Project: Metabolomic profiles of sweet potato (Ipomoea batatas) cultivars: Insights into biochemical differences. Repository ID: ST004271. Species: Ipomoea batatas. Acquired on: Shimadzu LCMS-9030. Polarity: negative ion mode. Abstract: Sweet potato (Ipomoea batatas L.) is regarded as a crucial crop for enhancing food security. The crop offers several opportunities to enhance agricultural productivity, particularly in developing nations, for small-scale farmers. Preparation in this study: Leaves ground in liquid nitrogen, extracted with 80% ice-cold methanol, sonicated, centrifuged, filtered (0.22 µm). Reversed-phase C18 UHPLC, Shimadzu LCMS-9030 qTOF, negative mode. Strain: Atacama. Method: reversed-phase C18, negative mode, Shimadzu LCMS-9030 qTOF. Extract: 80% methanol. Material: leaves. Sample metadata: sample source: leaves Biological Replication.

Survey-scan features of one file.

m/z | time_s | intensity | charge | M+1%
701.3567 | 426 | 1.8e3 | - | -
623.2735 | 426 | 4.1e3 | - | -
501.2248 | 426 | 3.9e3 | 1 | 30
605.3015 | 426 | 1.1e3 | - | -
515.2290 | 427 | 1.5e3 | - | -
574.1650 | 427 | 1.2e3 | - | -
447.7257 | 427 | 1.5e3 | - | -
595.1638 | 427 | 1.1e3 | - | -
556.4328 | 427 | 1.1e3 | - | -
575.1740 | 427 | 1.0e3 | - | -
556.0604 | 427 | 1.1e3 | - | -
327.1834 | 427 | 2.2e3 | - | -
538.3326 | 428 | 2.1e3 | 1 | 36
565.1939 | 428 | 1.8e3 | - | -
556.9162 | 428 | 1.5e3 | - | -
555.0794 | 428 | 1.3e3 | - | -
481.8553 | 428 | 1.2e3 | - | -
482.3835 | 428 | 1.8e3 | - | -
446.3204 | 428 | 1.3e3 | - | -
446.4460 | 428 | 1.1e3 | - | -
521.1625 | 428 | 1.6e3 | 1 | 37
481.1493 | 428 | 1.5e3 | - | -
278.1629 | 428 | 1.2e3 | - | -
527.3007 | 428 | 1.1e3 | - | -
621.2376 | 428 | 1.1e3 | - | -
556.0234 | 428 | 1.5e3 | - | -
556.4054 | 428 | 1.1e3 | - | -
937.4864 | 429 | 2.2e3 | 1 | 42
481.7139 | 429 | 1.7e3 | - | -
555.8506 | 429 | 1.5e3 | - | -
482.8871 | 429 | 1.4e3 | - | -
481.9723 | 429 | 1.3e3 | - | -
482.8009 | 429 | 1.2e3 | - | -
482.0109 | 429 | 1.8e3 | - | -
556.0958 | 429 | 1.3e3 | - | -
482.6753 | 429 | 1.2e3 | - | -
580.1793 | 429 | 1.1e3 | - | -
911.4707 | 429 | 1.1e3 | 1 | 43
556.2327 | 429 | 1.1e3 | - | -
556.1565 | 429 | 2.6e3 | - | -
559.3117 | 429 | 2.5e3 | 1 | 26
481.7572 | 429 | 2.1e3 | - | -
446.3743 | 429 | 1.3e3 | - | -
601.2166 | 429 | 1.2e3 | - | -
556.8366 | 429 | 1.1e3 | - | -
482.1164 | 429 | 1.0e3 | 2 | 86
985.5052 | 430 | 3.7e3 | 1 | 48
481.6401 | 430 | 1.6e3 | - | -
481.9665 | 430 | 1.1e3 | - | -
482.1384 | 430 | 1.9e3 | - | -
481.9450 | 430 | 1.7e3 | - | -
576.1832 | 430 | 1.5e3 | - | -
481.6045 | 430 | 1.4e3 | - | -
505.1958 | 430 | 1.2e3 | - | -
482.8574 | 430 | 1.2e3 | 2 | 55
475.2090 | 430 | 2.1e3 | - | -
507.1468 | 430 | 1.7e3 | - | -
482.7505 | 430 | 1.5e3 | - | -
553.3159 | 430 | 1.3e3 | - | -
481.8995 | 430 | 1.7e3 | - | -
617.2339 | 430 | 1.6e3 | - | -
482.7771 | 430 | 1.4e3 | - | -
622.1826 | 430 | 1.1e3 | - | -
481.7192 | 431 | 1.6e3 | - | -
600.1604 | 431 | 1.4e3 | - | -
482.5658 | 431 | 1.1e3 | - | -
556.1259 | 431 | 1.3e3 | - | -
481.8418 | 431 | 1.1e3 | - | -
621.1767 | 431 | 1.1e3 | - | -
446.0071 | 431 | 1.1e3 | - | -
555.1670 | 431 | 4.3e3 | - | -
550.2497 | 431 | 2.7e3 | - | -
481.8048 | 431 | 2.3e3 | - | -
482.7153 | 431 | 2.0e3 | - | -
445.5737 | 431 | 1.4e3 | - | -
554.3062 | 431 | 1.3e3 | - | -
482.1945 | 431 | 1.3e3 | - | -
483.8069 | 431 | 1.3e3 | - | -
446.1362 | 431 | 1.1e3 | - | -
918.5218 | 432 | 1.3e3 | - | -
555.1239 | 432 | 1.3e3 | - | -
484.1473 | 432 | 1.2e3 | - | -
446.3673 | 432 | 1.1e3 | - | -
481.1535 | 432 | 1.6e3 | - | -
929.5157 | 432 | 1.2e3 | - | -
445.5967 | 432 | 1.5e3 | - | -
485.1781 | 432 | 1.1e3 | - | -
481.9798 | 432 | 1.1e3 | - | -
917.5156 | 432 | 2.6e3 | - | -
585.2025 | 432 | 1.8e3 | - | -
484.6353 | 432 | 1.5e3 | - | -
481.1921 | 432 | 1.4e3 | - | -
445.1814 | 432 | 1.2e3 | - | -
987.5202 | 433 | 2.6e3 | 1 | 42
584.2012 | 433 | 3.7e3 | - | -
555.1799 | 433 | 3.3e3 | - | -
582.1306 | 433 | 1.5e3 | - | -
582.0833 | 433 | 1.4e3 | 3 | 64
482.8287 | 433 | 1.4e3 | 3 | 86
582.9067 | 433 | 1.3e3 | - | -
